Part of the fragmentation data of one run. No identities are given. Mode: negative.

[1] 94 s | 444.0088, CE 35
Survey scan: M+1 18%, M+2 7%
292.0117 : 15.34
266.0322 : 34.01
222.0427 : 16.06
221.9761 : 7.09
206.0145 : 5.23
204.9733 : 30.81
204.0320 : 6.57
203.9655 : 33.47
194.0477 : 7.05
193.9813 : 5.06
187.9707 : 11.13
178.0530 : 74.27
176.0373 : 17.35
160.9837 : 18.59
160.0425 : 7.77
159.9759 : 100.00
149.9916 : 11.58
143.9477 : 5.64
133.9967 : 42.24
131.9811 : 7.24
127.9195 : 7.29
89.9404 : 4.23

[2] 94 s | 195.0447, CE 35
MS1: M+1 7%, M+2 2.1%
171.8515 : 11.10
116.9078 : 10.69
116.0312 : 30.69
115.0250 : 55.76
114.0270 : 55.32
114.0188 : 18.10
113.0208 : 79.93
112.0143 : 30.25
91.0250 : 70.90
90.0521 : 27.59
90.0272 : 17.98
90.0189 : 19.42
89.0540 : 32.81
89.0208 : 100.00
88.0478 : 52.93
88.0145 : 52.88
87.0417 : 27.03
83.9492 : 11.13
78.9587 : 13.73
61.0593 : 27.95
60.0530 : 29.37
42.0092 : 13.51

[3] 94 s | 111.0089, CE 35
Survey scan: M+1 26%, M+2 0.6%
111.0081 : 79.35
103.8468 : 3.17
67.0185 : 80.27
43.0185 : 15.11
41.9981 : 8.92
41.0028 : 100.00

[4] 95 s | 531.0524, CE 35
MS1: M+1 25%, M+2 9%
354.0106 : 5.81
310.0212 : 4.89
266.0317 : 6.43
265.0296 : 5.31
197.0482 : 3.92
196.0473 : 34.50
195.0439 : 100.00
115.0303 : 5.61
114.0270 : 23.07
113.0207 : 25.05
112.0144 : 9.48
89.0208 : 7.82
88.0478 : 5.12
88.0145 : 4.18

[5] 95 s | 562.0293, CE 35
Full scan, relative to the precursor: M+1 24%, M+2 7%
343.9934 : 100.00
300.0040 : 40.58
274.0243 : 3.62
256.0140 : 34.28
245.9933 : 11.45
227.9828 : 9.97
226.9752 : 3.79
212.0243 : 26.90
203.9589 : 3.73
200.9722 : 6.65
195.0439 : 25.42
184.9407 : 10.41
114.0269 : 5.47
113.0207 : 4.69

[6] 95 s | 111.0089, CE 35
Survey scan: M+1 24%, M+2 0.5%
68.9953 : 100.00
44.9977 : 26.56

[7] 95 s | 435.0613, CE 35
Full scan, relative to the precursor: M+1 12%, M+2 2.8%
328.9888 : 13.21
256.9709 : 20.85
241.0095 : 17.82
213.0145 : 14.97
212.9811 : 11.01
200.9483 : 5.17
197.0196 : 7.61
196.9863 : 5.15
195.0439 : 100.00
184.9865 : 5.22
170.0027 : 11.80
169.0248 : 6.95
168.9915 : 5.08
168.9582 : 18.13
155.9508 : 15.32
129.9715 : 6.70
114.0270 : 35.94
113.0207 : 45.24
112.0144 : 17.97
89.0208 : 21.07
88.0478 : 6.50
88.0145 : 5.80

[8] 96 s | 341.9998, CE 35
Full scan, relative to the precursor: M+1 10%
341.9980 : 26.90
298.0085 : 41.65
254.0189 : 53.12
243.9981 : 29.98
225.9874 : 31.23
224.9797 : 41.04
210.0289 : 100.00
201.9641 : 41.21
198.9767 : 81.84
182.9455 : 61.91
181.9978 : 30.08
166.9871 : 20.75
166.9744 : 19.02
164.8946 : 17.61
154.9872 : 53.12
152.8945 : 17.87
151.8960 : 28.56
151.8865 : 19.34
140.9714 : 43.29
139.9635 : 49.58
110.9613 : 19.81
94.9662 : 19.21

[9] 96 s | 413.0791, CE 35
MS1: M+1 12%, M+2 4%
195.0439 : 100.00
132.0374 : 3.39
114.0269 : 36.62
113.0207 : 43.38
112.0144 : 17.26
89.0541 : 3.34
89.0208 : 13.29
88.0478 : 8.29
88.0145 : 6.12

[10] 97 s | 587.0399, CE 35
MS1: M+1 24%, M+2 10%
390.9862 : 50.83
390.9584 : 3.47
369.0041 : 25.05
316.9857 : 14.31
295.0034 : 7.58
291.0066 : 11.35
274.9756 : 4.34
272.9960 : 8.68
268.9638 : 3.23
251.0141 : 17.10
234.9830 : 13.78
209.0044 : 3.05
207.9718 : 6.84
195.0438 : 100.00
191.0188 : 4.27
179.9772 : 3.88
114.9510 : 5.60
114.0269 : 15.98
113.0206 : 21.50
112.0145 : 4.26
89.0209 : 4.47
88.0145 : 3.42

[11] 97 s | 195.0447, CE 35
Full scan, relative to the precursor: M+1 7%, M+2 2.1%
195.0439 : 4.13
132.0375 : 4.12
114.0269 : 66.11
113.0207 : 94.19
112.0144 : 40.14
90.0270 : 17.10
89.0540 : 26.93
89.0208 : 100.00
88.0478 : 56.74
88.0145 : 46.70
87.0415 : 18.76
87.0082 : 3.86
69.0310 : 4.56
68.0247 : 5.55
61.0592 : 20.25
60.0529 : 24.07
59.0467 : 6.50
45.0310 : 4.63
44.0247 : 5.49
42.0091 : 8.04
41.0028 : 3.53

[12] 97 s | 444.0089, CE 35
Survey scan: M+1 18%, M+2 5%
292.0125 : 14.82
266.0329 : 36.23
222.0433 : 14.81
221.9765 : 8.12
206.0150 : 4.33
204.9739 : 24.99
204.0327 : 4.18
203.9660 : 32.84
194.0483 : 7.88
193.9816 : 4.39
187.9712 : 14.65
178.0534 : 75.39
177.9868 : 5.20
176.0378 : 15.65
160.9842 : 16.05
160.0430 : 5.91
159.9763 : 100.00
149.9920 : 13.44
143.9481 : 5.87
133.9971 : 42.07
131.9815 : 5.21
127.9199 : 8.19

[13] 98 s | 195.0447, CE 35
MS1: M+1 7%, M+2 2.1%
115.0304 : 84.52
114.0240 : 100.00
113.0177 : 36.57
91.0306 : 10.06
90.0576 : 13.07
90.0274 : 13.87
90.0242 : 81.93
89.0543 : 13.27
89.0512 : 61.33
89.0209 : 72.22
89.0179 : 33.52
88.0479 : 40.70
88.0449 : 22.56
88.0145 : 48.27
87.0417 : 13.40
69.0282 : 8.73
62.0626 : 21.03
61.0592 : 20.78
61.0563 : 19.07
60.0530 : 25.95
60.0500 : 8.73
42.0092 : 8.33

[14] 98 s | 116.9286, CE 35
116.9279 : 55.57
99.9252 : 100.00
73.0290 : 3.77

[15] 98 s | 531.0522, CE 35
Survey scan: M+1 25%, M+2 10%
353.0093 : 5.19
309.0197 : 6.45
265.0296 : 10.21
195.0438 : 100.00
114.0269 : 19.70
113.0207 : 22.77
112.0144 : 9.86
89.0208 : 6.58
88.0478 : 4.22
88.0145 : 3.34

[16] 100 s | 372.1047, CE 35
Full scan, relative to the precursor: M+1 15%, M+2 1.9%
128.0346 : 100.00

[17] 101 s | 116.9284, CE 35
116.9278 : 57.57
99.9252 : 100.00
73.0290 : 3.52

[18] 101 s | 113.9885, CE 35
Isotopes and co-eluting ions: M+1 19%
69.9986 : 88.96
68.9953 : 100.00

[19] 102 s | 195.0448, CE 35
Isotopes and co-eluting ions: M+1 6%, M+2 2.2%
195.0440 : 3.98
160.8413 : 21.80
132.0375 : 4.13
114.0269 : 62.35
113.0207 : 89.84
112.0144 : 36.52
90.0270 : 16.87
89.0541 : 26.34
89.0208 : 100.00
88.0478 : 53.61
88.0145 : 45.43
87.0415 : 19.60
87.0083 : 3.88
69.0310 : 3.57
68.0247 : 5.20
61.0592 : 24.73
60.0529 : 28.66
59.0467 : 8.41
45.0310 : 5.51
44.0247 : 5.71
42.0091 : 9.73
41.0028 : 4.96

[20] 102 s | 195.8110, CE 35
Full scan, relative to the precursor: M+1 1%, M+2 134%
195.8101 : 4.62
160.8414 : 60.60
128.0346 : 9.95
115.0305 : 7.06
114.0270 : 55.66
113.0207 : 79.35
112.0144 : 30.47
90.0270 : 16.52
90.0242 : 5.63
89.0541 : 22.85
89.0208 : 100.00
88.0478 : 51.37
88.0145 : 50.93
87.0415 : 19.29
69.0310 : 4.82
67.0185 : 4.23
61.0592 : 20.14
60.0529 : 26.78
59.0467 : 7.85
45.0310 : 6.76
44.0247 : 8.45
42.0091 : 9.91

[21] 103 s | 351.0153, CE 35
351.0138 : 10.66
307.0244 : 32.15
264.0334 : 25.05
263.0342 : 100.00
257.8554 : 27.69
235.0396 : 33.28
219.0445 : 11.62
217.9765 : 8.99
209.9716 : 24.23
189.9821 : 9.68
181.9770 : 23.85
165.9822 : 9.38
163.9663 : 15.48
163.8692 : 73.24
148.9557 : 8.20
144.8709 : 20.15
136.9557 : 13.66
113.9551 : 8.61
112.9849 : 49.05
112.9556 : 50.98
94.9452 : 12.71
68.9952 : 28.83

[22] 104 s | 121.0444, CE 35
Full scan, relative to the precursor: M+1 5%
121.0438 : 8.50
102.0270 : 3.81
77.0541 : 100.00

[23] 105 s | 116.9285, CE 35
116.9279 : 54.49
99.9252 : 100.00
73.0290 : 4.08

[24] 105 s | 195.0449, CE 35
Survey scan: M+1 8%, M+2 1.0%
195.0438 : 4.47
160.8413 : 51.95
114.0269 : 58.20
113.0206 : 83.35
112.0144 : 35.60
96.9595 : 11.44
90.0270 : 17.98
89.0540 : 27.12
89.0208 : 100.00
88.0478 : 56.45
88.0145 : 50.39
87.0415 : 21.91
69.0310 : 4.77
68.0247 : 5.09
67.0185 : 4.10
61.0592 : 21.95
61.0259 : 4.54
60.0529 : 30.22
59.0467 : 8.55
45.0310 : 6.58
44.0247 : 7.24
42.0091 : 9.63

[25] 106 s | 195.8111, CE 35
195.8102 : 9.64
160.8413 : 100.00
158.8464 : 3.62
114.0269 : 43.97
113.0207 : 61.91
112.0144 : 22.16
90.0271 : 9.91
90.0242 : 3.99
89.0541 : 18.33
89.0208 : 77.78
88.0478 : 42.43
88.0145 : 35.30
87.0415 : 12.10
69.0311 : 3.58
68.0247 : 5.27
61.0592 : 17.38
60.0529 : 21.59
59.0466 : 6.20
45.0310 : 6.02
44.0247 : 7.26
42.0091 : 6.75
41.0029 : 3.88

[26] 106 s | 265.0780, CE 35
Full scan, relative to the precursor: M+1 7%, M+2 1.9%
121.0438 : 100.00
102.0270 : 5.27
77.0541 : 61.77

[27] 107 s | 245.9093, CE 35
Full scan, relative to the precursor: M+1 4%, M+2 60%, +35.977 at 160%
125.8725 : 100.00

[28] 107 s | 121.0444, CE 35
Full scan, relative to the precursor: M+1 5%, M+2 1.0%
103.0304 : 4.96
78.0575 : 100.00
77.0541 : 33.25

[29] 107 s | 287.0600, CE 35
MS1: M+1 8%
143.0257 : 3.38
129.8666 : 9.01
121.0438 : 100.00
102.0270 : 5.02
77.0541 : 46.56

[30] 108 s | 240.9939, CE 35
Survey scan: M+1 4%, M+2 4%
121.0438 : 40.53
96.9595 : 100.00
77.0541 : 33.86

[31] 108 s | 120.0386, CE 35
120.0374 : 6.63
77.0541 : 13.40
76.0478 : 100.00

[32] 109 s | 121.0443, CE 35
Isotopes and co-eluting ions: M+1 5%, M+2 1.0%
112.0789 : 4.52
79.0583 : 99.85
78.0576 : 10.03
77.0541 : 100.00
50.9791 : 4.11
50.9002 : 4.44
45.9556 : 4.53
44.9977 : 15.10
40.0389 : 4.04

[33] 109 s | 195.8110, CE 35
195.8099 : 12.57
160.8413 : 100.00
115.0305 : 5.25
114.0269 : 51.03
113.0207 : 73.14
112.0144 : 31.25
90.0271 : 14.98
90.0242 : 4.96
89.0541 : 22.13
89.0514 : 4.63
89.0207 : 89.79
88.0478 : 52.64
88.0145 : 42.60
87.0415 : 18.02
68.0248 : 6.65
61.0592 : 22.17
60.0529 : 30.54
59.0467 : 7.73
45.0310 : 6.41
44.0247 : 9.17
42.0091 : 8.99
41.0028 : 4.98

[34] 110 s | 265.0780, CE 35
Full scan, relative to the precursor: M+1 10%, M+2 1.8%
121.0438 : 100.00
102.0270 : 4.99
77.0541 : 57.23

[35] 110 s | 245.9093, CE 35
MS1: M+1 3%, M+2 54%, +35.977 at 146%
125.8725 : 100.00

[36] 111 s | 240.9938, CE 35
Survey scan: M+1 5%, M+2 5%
121.0437 : 34.72
96.9595 : 100.00
77.0541 : 31.47

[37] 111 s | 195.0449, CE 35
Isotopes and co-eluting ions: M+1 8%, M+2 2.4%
160.8413 : 21.28
132.0376 : 3.38
130.9918 : 5.51
114.0269 : 61.18
113.0206 : 94.78
112.0144 : 39.16
96.9595 : 79.44
90.0270 : 16.48
89.0540 : 26.03
89.0208 : 100.00
88.0478 : 58.74
88.0145 : 50.29
87.0415 : 18.60
68.0248 : 6.29
67.0187 : 3.54
61.0592 : 24.40
60.0529 : 28.39
59.0467 : 7.88
45.0310 : 7.87
44.0247 : 7.09
42.0091 : 10.47
41.0029 : 4.20

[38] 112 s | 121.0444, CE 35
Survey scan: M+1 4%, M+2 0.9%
121.0437 : 9.39
102.0269 : 3.58
77.0541 : 100.00

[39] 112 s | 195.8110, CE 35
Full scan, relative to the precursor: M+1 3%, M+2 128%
160.8413 : 29.71
115.0303 : 5.72
114.0269 : 50.63
113.0207 : 91.75
112.0144 : 34.69
96.9597 : 6.82
90.0271 : 12.13
90.0242 : 5.26
89.0540 : 25.27
89.0208 : 100.00
88.0478 : 48.14
88.0145 : 40.48
87.0415 : 17.88
69.0311 : 4.72
68.0249 : 6.47
61.0592 : 24.29
60.0529 : 30.81
59.0467 : 7.89
45.0311 : 5.89
44.0248 : 7.39
42.0091 : 9.79
41.0028 : 4.65

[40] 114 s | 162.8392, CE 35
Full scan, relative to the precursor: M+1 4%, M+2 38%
162.8384 : 100.00
134.9128 : 25.90
119.0500 : 23.57
118.9919 : 84.28
118.9179 : 86.62
93.9097 : 18.49
63.9978 : 18.36
61.9861 : 17.55
44.9977 : 87.21

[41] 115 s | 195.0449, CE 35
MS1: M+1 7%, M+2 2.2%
160.8414 : 75.15
132.0377 : 4.71
114.0269 : 56.05
113.0207 : 87.06
112.0144 : 36.87
104.9285 : 7.26
96.9595 : 89.79
90.0270 : 16.46
89.0541 : 26.83
89.0208 : 100.00
88.0478 : 54.25
88.0145 : 44.95
87.0415 : 21.06
78.9587 : 4.86
69.0310 : 4.54
61.0592 : 18.79
61.0260 : 4.47
60.0530 : 30.64
59.0467 : 9.32
45.0311 : 5.75
44.0248 : 6.96
42.0091 : 10.30

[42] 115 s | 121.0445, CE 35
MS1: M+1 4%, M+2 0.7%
121.0438 : 8.59
102.0270 : 3.78
77.0541 : 100.00

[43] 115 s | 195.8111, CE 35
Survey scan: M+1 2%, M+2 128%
195.8101 : 13.02
160.8413 : 100.00
114.0269 : 25.83
113.0206 : 38.35
112.0143 : 12.34
96.9598 : 4.72
90.0271 : 6.60
90.0243 : 3.68
89.0542 : 12.51
89.0208 : 49.37
88.0478 : 21.62
88.0145 : 25.15
87.0415 : 7.60
61.0592 : 9.39
60.0530 : 12.77
45.0311 : 3.60
44.0247 : 5.53
42.0091 : 3.77
41.0029 : 3.79

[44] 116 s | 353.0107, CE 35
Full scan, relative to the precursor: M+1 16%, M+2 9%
353.0100 : 22.25
309.0202 : 30.40
265.0302 : 100.00
250.0069 : 5.87
237.0354 : 28.49
236.9989 : 6.89
221.0405 : 9.77
211.9673 : 25.95
193.9931 : 9.52
191.9775 : 11.15
183.9724 : 29.44
167.9776 : 17.47
165.9619 : 15.45
156.9615 : 16.21
150.9509 : 6.92
150.0033 : 6.67
138.9510 : 10.76
123.9513 : 6.50
114.9511 : 53.76
102.9482 : 6.21
98.9562 : 8.53
96.9405 : 10.77

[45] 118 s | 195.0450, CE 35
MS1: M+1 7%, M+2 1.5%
160.8413 : 95.07
130.9919 : 4.84
114.0269 : 58.25
113.0207 : 73.44
112.0144 : 34.33
104.9284 : 9.28
96.9595 : 100.00
90.0271 : 14.65
89.0541 : 23.12
89.0208 : 82.08
88.0478 : 46.61
88.0145 : 37.89
87.0415 : 20.59
78.9587 : 6.41
68.0248 : 5.65
61.0593 : 15.86
60.0530 : 22.71
59.0467 : 7.04
45.0312 : 6.53
44.0248 : 7.06
42.0091 : 10.00
41.0029 : 3.92

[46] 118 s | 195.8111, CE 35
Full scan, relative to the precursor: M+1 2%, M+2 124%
195.8103 : 13.49
160.8413 : 100.00
114.0269 : 20.28
113.0206 : 35.25
112.0144 : 15.03
96.9596 : 5.83
90.0271 : 4.78
89.0540 : 10.88
89.0208 : 44.63
88.0478 : 20.19
88.0145 : 18.38
87.0416 : 6.73
61.0592 : 10.61
60.0530 : 10.47
59.0467 : 3.06
45.0310 : 4.49
44.0249 : 3.05
42.0091 : 3.64

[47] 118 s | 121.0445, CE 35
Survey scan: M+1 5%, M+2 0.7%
121.0437 : 8.90
102.0271 : 3.94
92.0262 : 3.79
77.0541 : 100.00
75.0083 : 3.46

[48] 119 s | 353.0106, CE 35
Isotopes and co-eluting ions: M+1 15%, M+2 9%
353.0100 : 20.29
309.0204 : 33.81
265.0302 : 100.00
250.0066 : 5.68
237.0355 : 31.71
236.9992 : 6.45
221.0404 : 10.72
219.9724 : 6.27
211.9673 : 24.85
193.9932 : 11.10
191.9776 : 11.36
183.9725 : 26.00
167.9776 : 17.88
165.9619 : 18.54
156.9616 : 13.54
150.9510 : 8.01
150.0034 : 7.09
138.9510 : 13.67
123.9514 : 5.44
114.9511 : 50.34
102.9483 : 9.78
96.9405 : 11.74

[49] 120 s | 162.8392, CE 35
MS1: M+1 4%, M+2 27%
162.8383 : 100.00
145.8903 : 32.20
134.9131 : 46.63
118.9919 : 83.54
118.9180 : 85.30
92.9952 : 18.98
59.0136 : 34.74
44.9977 : 98.68

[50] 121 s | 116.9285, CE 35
116.9279 : 56.01
99.9252 : 100.00
73.0290 : 4.34

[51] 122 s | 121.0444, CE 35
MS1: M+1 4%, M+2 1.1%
121.0437 : 10.15
102.0270 : 3.83
92.0262 : 5.26
77.0541 : 100.00
75.0083 : 4.68

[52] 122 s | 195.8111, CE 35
195.8100 : 12.38
160.8413 : 90.92
130.8320 : 6.79
114.0269 : 50.93
113.0206 : 96.09
112.0143 : 26.51
109.1380 : 6.46
96.9596 : 12.01
90.0271 : 13.16
89.0540 : 21.07
89.0208 : 100.00
88.0478 : 51.17
88.0145 : 41.48
87.0415 : 21.85
61.0592 : 22.33
60.0529 : 21.80
59.0468 : 10.78
57.0891 : 6.47
51.9235 : 7.29
45.0310 : 8.22
42.0091 : 10.26
41.0029 : 6.83

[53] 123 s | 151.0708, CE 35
151.0700 : 9.63
147.9850 : 4.30
122.9515 : 4.47
106.0770 : 81.35
104.9976 : 3.50
88.0665 : 100.00
86.0508 : 42.02
46.9669 : 3.41
44.9978 : 7.26

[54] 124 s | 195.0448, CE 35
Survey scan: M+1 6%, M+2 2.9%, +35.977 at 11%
160.8417 : 7.40
132.0377 : 5.40
130.9921 : 4.58
114.9511 : 4.81
114.0269 : 71.58
113.0207 : 97.41
112.0144 : 36.65
96.9595 : 100.00
90.0271 : 18.75
89.0541 : 23.77
89.0208 : 97.31
88.0478 : 62.79
88.0145 : 45.02
87.0415 : 18.71
68.0248 : 10.61
61.0592 : 25.39
60.0530 : 29.98
59.0468 : 7.51
45.0311 : 6.10
44.0248 : 6.47
42.0091 : 10.22
41.0029 : 4.61

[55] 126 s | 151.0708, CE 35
151.0700 : 10.64
106.0770 : 57.91
88.0665 : 100.00
86.0508 : 32.47
44.9978 : 4.13

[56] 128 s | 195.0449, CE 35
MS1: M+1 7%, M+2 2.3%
160.8413 : 57.32
138.8892 : 5.30
114.0269 : 64.84
113.0207 : 100.00
112.0144 : 38.01
104.9285 : 13.15
96.9595 : 79.83
91.0178 : 5.22
90.0270 : 19.04
89.0540 : 24.69
89.0208 : 93.16
88.0478 : 60.89
88.0145 : 54.30
87.0415 : 20.40
78.9586 : 8.23
67.0186 : 6.53
61.0592 : 26.22
60.0530 : 28.15
59.0468 : 11.14
45.0311 : 6.67
44.9978 : 6.75
42.0091 : 11.47

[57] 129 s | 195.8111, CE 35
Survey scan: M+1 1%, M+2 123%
195.8105 : 9.70
160.8413 : 100.00
146.8570 : 6.01
114.0269 : 38.77
113.0207 : 51.17
112.0143 : 18.57
96.9592 : 7.69
89.0543 : 13.93
89.0208 : 67.48
88.0478 : 35.74
88.0145 : 30.20
87.0418 : 6.90
85.8993 : 5.90
71.0136 : 6.79
61.0593 : 13.40
60.0530 : 17.91
44.9978 : 7.24

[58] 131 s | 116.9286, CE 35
116.9279 : 59.23
99.9252 : 100.00
73.0290 : 4.85

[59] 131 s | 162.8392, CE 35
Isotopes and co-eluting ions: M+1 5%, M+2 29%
162.8384 : 81.98
145.8899 : 34.81
134.9134 : 46.70
127.1352 : 23.97
119.0497 : 23.68
118.9919 : 100.00
118.9178 : 80.86
102.0283 : 18.75
92.9951 : 25.00
44.9977 : 79.69

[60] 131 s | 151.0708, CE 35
151.0699 : 11.36
123.1134 : 3.29
116.9760 : 3.61
106.0770 : 67.63
103.0514 : 3.24
96.9504 : 3.43
88.0665 : 100.00
86.0508 : 32.32
65.0800 : 3.92
44.9978 : 5.32

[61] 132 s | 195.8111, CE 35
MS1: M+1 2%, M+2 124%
195.8100 : 11.56
160.8414 : 100.00
123.9765 : 3.75
114.0269 : 22.42
113.0207 : 34.72
112.0144 : 10.65
90.0273 : 4.85
89.0545 : 8.05
89.0208 : 37.26
88.0478 : 21.23
88.0145 : 18.19
87.0414 : 5.69
68.0217 : 3.75
61.0593 : 8.62
60.0529 : 10.47
56.9516 : 4.05
42.0092 : 6.85

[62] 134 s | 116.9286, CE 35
116.9279 : 56.40
99.9252 : 100.00
73.0290 : 5.12

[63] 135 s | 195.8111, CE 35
195.8105 : 7.17
160.8412 : 100.00
135.0819 : 7.06
124.9477 : 6.88
114.0268 : 26.34
113.0207 : 27.83
112.0146 : 19.86
90.0271 : 7.77
89.0540 : 20.79
89.0208 : 50.78
89.0181 : 6.89
88.0478 : 34.57
88.0144 : 23.23
87.0417 : 7.82
61.0593 : 13.61
60.0530 : 17.72
59.0467 : 6.30
47.0474 : 6.81

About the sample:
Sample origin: Homo sapiens
Acquired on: Thermo Orbitrap Fusion Lumos Tribrid
Preparation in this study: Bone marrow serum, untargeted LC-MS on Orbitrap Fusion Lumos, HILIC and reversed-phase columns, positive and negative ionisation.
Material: bone marrow serum
Clinical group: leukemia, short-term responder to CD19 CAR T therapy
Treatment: CD19 CAR T cell therapy
Time: day 28 after CAR T infusion
Method: reversed-phase negative
Study: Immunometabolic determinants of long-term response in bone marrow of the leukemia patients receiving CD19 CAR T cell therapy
